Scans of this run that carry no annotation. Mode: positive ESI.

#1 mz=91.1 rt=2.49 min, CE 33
90.0,100
90.9,69

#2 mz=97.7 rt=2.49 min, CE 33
98.0,100
68.9,4
54.9,2

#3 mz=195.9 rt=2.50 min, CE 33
163.9,100
163.1,15
181.8,5
178.0,5
177.1,4
178.9,2

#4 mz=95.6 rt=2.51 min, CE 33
94.9,100
95.8,98

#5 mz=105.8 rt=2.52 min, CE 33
106.0,100
87.9,8
73.0,6
88.9,4
86.9,4
59.8,3

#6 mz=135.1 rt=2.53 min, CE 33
89.0,100
135.0,34
107.0,3
117.0,2

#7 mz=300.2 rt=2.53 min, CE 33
283.2,100

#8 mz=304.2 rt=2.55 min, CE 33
286.9,100
199.1,17
285.5,4
272.0,2

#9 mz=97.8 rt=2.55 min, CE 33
97.9,100
68.9,4
54.8,3

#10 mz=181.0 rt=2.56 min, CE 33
134.0,100
133.1,70
163.9,63
163.0,51
136.0,34
122.1,31
135.0,24
148.9,18
161.9,7
153.1,6
132.1,5
160.7,3
138.0,2

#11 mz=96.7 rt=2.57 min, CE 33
97.0,100
69.0,1

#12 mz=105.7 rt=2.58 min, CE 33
105.9,100
87.9,9
89.0,5
72.9,4
87.2,4
59.9,3

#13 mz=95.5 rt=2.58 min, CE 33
94.9,100

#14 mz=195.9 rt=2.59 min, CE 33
163.9,100
163.0,13
181.8,4
178.2,4
177.1,4
179.1,3

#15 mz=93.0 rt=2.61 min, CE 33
92.8,100
61.0,3
75.0,1
57.0,1

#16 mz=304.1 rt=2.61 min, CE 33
287.0,100
199.1,24
286.3,21
285.3,4
271.2,3

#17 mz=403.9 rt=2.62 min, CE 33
225.1,100
207.0,25
180.0,4
386.6,4

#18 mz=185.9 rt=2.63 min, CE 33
169.1,100
167.1,76
109.9,76
168.2,40
156.9,20
139.0,12
111.1,6
154.0,5
158.1,5
151.0,4
149.0,4
150.0,4
153.0,4
140.0,3
170.0,3
138.0,3

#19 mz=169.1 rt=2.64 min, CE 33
151.0,100
152.0,2

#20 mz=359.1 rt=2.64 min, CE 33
191.0,100
190.0,10

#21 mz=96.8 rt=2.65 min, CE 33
96.9,100
54.8,1

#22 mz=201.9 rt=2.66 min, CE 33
185.1,100
184.2,23
183.0,8
144.9,8
156.1,8
102.1,6
155.2,5
173.9,5
173.1,5
166.9,4
169.9,3
141.0,2
160.1,2
172.0,2
168.8,2
159.0,2
129.1,2
113.0,2

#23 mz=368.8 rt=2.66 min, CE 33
185.0,100
110.0,6

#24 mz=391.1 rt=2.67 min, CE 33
207.1,100
206.4,14

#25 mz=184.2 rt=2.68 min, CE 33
109.9,100
167.0,37
109.1,15
165.8,5
156.8,3

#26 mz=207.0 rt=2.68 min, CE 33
189.1,100
188.2,88
174.0,56
170.9,38
190.3,18
175.1,14
176.1,13
150.2,10
151.1,9
191.8,9
172.1,8
165.3,7
149.2,5
145.2,5
147.1,5
170.0,5
137.0,4
162.1,4

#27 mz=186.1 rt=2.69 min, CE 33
110.0,100
167.0,41
110.9,7
156.9,4
168.1,4
139.0,2

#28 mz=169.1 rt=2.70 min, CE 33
151.0,100
150.1,27
141.0,5
152.0,2

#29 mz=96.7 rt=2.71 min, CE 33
96.8,100
68.9,1
55.0,1

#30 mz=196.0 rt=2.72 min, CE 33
164.1,100
163.3,22
177.0,5
181.8,5
178.0,4
179.0,3

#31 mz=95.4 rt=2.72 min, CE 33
66.9,100

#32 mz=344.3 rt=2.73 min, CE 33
327.2,100

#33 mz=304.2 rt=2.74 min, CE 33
287.0,100
199.1,21
286.4,18
271.2,3
285.4,3
111.0,2

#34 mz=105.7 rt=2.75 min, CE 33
105.9,100
88.0,8
86.8,4
72.9,3
89.0,2
76.9,2

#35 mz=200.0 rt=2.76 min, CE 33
154.0,100
182.9,11

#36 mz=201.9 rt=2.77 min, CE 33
155.9,100
155.0,29
184.9,10
153.9,5
184.1,5

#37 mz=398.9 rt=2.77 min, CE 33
200.0,100
153.9,14

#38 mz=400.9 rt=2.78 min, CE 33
200.0,100
201.1,81
202.0,19
154.0,12
155.0,7
156.1,2

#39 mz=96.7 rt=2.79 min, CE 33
97.0,100
96.0,31

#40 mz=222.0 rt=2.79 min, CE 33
204.2,100
203.3,21
175.2,18
205.2,18
84.0,13
177.1,13
178.2,12
159.0,12
189.9,12
160.9,11
192.9,9
189.1,8
176.1,7
162.3,5
165.0,5
147.3,5
163.2,5
194.0,5

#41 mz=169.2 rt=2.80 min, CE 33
151.0,100
152.0,34
149.9,30
141.1,8

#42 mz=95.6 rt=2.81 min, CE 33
95.9,100
67.0,1

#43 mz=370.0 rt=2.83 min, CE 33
335.2,100
353.1,6
176.9,4

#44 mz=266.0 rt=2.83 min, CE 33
230.9,100
162.8,25
180.9,11
144.9,10
247.1,6
249.1,5
248.2,5
251.0,5
220.1,4
87.0,4
221.2,3
160.7,3
213.2,2
203.8,2
222.2,2
234.1,2
219.1,2

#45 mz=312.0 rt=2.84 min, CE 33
295.0,100
294.2,17
163.1,8

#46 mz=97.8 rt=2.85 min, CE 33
98.0,100
54.8,3
69.0,2

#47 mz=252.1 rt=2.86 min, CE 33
235.0,100

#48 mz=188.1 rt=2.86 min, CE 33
171.0,100

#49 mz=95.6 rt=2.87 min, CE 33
95.0,100
95.9,99

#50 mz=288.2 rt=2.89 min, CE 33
270.9,100
252.8,91
235.2,16
217.1,10
269.8,8
160.9,7
180.1,6
149.0,4
199.1,3
171.1,2

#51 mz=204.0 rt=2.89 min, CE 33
187.0,100
185.1,2

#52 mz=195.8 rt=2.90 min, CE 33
163.9,100
163.0,19
177.1,8
178.1,6
181.6,6
179.1,3
167.0,2

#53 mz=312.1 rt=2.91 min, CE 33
294.8,100
162.9,9
144.9,2

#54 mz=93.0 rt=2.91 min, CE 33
93.0,100
75.0,1
91.2,1

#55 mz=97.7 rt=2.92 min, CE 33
97.8,100
69.0,3
54.9,2

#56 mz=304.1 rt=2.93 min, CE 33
286.8,100
199.1,19
285.1,3

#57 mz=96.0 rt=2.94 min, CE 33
95.9,100
94.9,86

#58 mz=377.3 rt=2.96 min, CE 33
243.2,100
359.2,16
244.1,13
360.3,3

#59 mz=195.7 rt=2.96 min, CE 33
163.8,100
177.0,6
178.0,4
181.9,4
179.0,2

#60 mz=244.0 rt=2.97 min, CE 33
198.0,100
226.9,11
199.1,2

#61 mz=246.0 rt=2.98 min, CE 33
200.0,100
199.1,11
229.0,10
201.1,6

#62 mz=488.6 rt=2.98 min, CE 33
244.0,100
246.1,36
245.1,20
198.1,19
200.1,6
199.0,3

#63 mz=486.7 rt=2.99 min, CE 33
244.1,100
198.1,21

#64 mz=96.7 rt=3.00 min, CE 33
96.9,100
96.0,39

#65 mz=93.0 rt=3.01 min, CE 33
93.0,100
91.0,3
74.9,1
63.8,1

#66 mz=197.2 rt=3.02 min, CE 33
179.0,100
178.0,44
180.0,9
151.0,6
163.8,5
150.0,3

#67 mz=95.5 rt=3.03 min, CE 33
94.9,100
95.8,77

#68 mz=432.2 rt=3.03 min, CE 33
415.4,100
234.0,59
252.1,53
270.0,50
414.5,10
216.1,9
198.1,4
396.2,4
162.0,2
174.1,2

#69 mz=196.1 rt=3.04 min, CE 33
178.0,100
179.0,11
163.9,6
150.1,6

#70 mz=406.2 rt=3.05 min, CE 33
374.3,100
209.1,77
227.1,31
375.3,13
389.2,4
167.1,3
151.0,3
191.1,2
388.3,2

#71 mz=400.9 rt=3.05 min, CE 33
352.0,100
190.1,34
174.0,21
382.2,17
383.2,10
351.2,9
122.0,6
381.4,5
384.2,4
357.3,4
350.3,4
279.2,3
368.1,3
252.0,3
239.3,3
316.6,3
354.0,2
368.9,2

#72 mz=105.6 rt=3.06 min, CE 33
106.0,100
87.9,8
72.9,3
86.8,3
88.8,2
75.0,1
77.1,1

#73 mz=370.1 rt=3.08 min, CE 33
335.1,100
352.9,36
177.0,16
352.3,9
159.0,3
327.5,2

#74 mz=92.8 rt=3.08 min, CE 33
93.0,100
73.9,2
61.0,1
74.9,1

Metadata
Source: Nicotiana tabacum
Method: LC-MS positive ion mode, Thermo LTQ
Strain: White Burley
Material: leaf
Study: M-CMV infected Nicotiana tabacum
Repository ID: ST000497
